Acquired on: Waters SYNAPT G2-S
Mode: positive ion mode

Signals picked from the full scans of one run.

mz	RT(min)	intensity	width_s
505.233	3.97	1.1e3	38
740.075	3.97	1.0e3	35
149.024	3.97	8.6e2	80
548.309	4.04	6.9e3	30
476.274	4.04	6.6e3	25
796.523	4.04	5.8e3	33
516.303	4.04	5.7e3	47
503.253	4.04	5.6e3	42
530.203	4.04	5.6e3	25
844.523	4.04	5.5e3	35
820.522	4.04	4.4e3	26
609.298	4.04	4.2e3	42
288.216	4.04	3.7e3	21
514.229	4.04	3.5e3	21
516.246	4.04	3.4e3	25
771.160	4.04	2.8e3	16
724.100	4.04	2.8e3	51
687.313	4.04	2.8e3	77
710.121	4.04	2.6e3	35
666.383	4.04	2.3e3	68
506.264	4.04	2.2e3	33
546.294	4.04	2.0e3	46
511.115	4.04	1.9e3	16
431.277	4.04	1.7e3	25
618.272	4.04	1.6e3	35
220.133	4.04	1.5e3	35
348.326	4.04	1.4e3	169
540.307	4.04	1.4e3	42
642.359	4.04	1.3e3	17
616.253	4.04	1.3e3	54
650.249	4.04	1.3e3	21
620.281	4.04	1.3e3	26
742.071	4.04	1.3e3	42
433.231	4.04	1.2e3	21
534.324	4.04	1.1e3	25
549.368	4.04	1.1e3	21
519.178	4.04	1.0e3	46
507.247	4.10	7.2e3	26
485.261	4.10	7.2e3	26
531.247	4.10	7.1e3	30
527.092	4.10	6.2e3	16
547.221	4.10	6.0e3	26
523.221	4.10	5.7e3	26
305.014	4.10	5.4e3	26
501.235	4.10	4.7e3	30
320.988	4.10	4.6e3	26
267.058	4.10	4.0e3	21
708.125	4.10	3.6e3	26
588.339	4.10	3.1e3	21
726.098	4.10	2.7e3	35
538.234	4.10	2.1e3	42
452.277	4.10	1.9e3	47
798.314	4.10	1.9e3	21
541.245	4.10	1.9e3	21
613.183	4.10	1.5e3	80
624.349	4.10	1.2e3	30
563.069	4.10	1.1e3	16
311.257	4.10	9.4e2	38
487.279	4.18	7.1e3	26
343.044	4.18	6.1e3	26
556.281	4.18	4.0e3	26
561.264	4.18	3.4e3	56
579.236	4.18	2.9e3	35
576.340	4.18	2.7e3	35
572.368	4.18	2.6e3	30
296.064	4.18	2.5e3	21
578.323	4.18	2.1e3	51
608.228	4.18	2.1e3	63
596.214	4.18	1.8e3	59
634.191	4.18	1.7e3	63
509.263	4.18	1.7e3	16
457.232	4.18	1.3e3	67
549.312	4.24	2.1e3	30
153.139	4.24	2.0e3	26
166.073	4.24	1.8e3	21
596.206	4.24	1.6e3	75
540.365	4.24	1.2e3	17
368.189	4.24	1.1e3	33
751.119	4.24	1.1e3	35
614.181	4.24	1.0e3	72
254.117	4.32	4.2e3	30
540.280	4.32	4.1e3	30
420.220	4.32	1.9e3	38
352.157	4.32	1.8e3	30
395.254	4.32	1.6e3	47
179.086	4.32	1.6e3	26
169.101	4.32	1.6e3	17
210.136	4.32	1.4e3	17
430.243	4.32	1.0e3	33
153.069	4.32	1.0e3	47
320.245	4.39	4.7e3	35
339.260	4.39	1.7e3	46
309.257	4.39	1.1e3	29
237.162	4.39	1.1e3	21
239.178	4.39	9.5e2	29
135.067	4.47	2.1e3	21
517.305	4.47	1.9e3	72
137.127	4.47	1.7e3	21
674.306	4.47	1.6e3	17
137.345	4.47	1.5e3	21
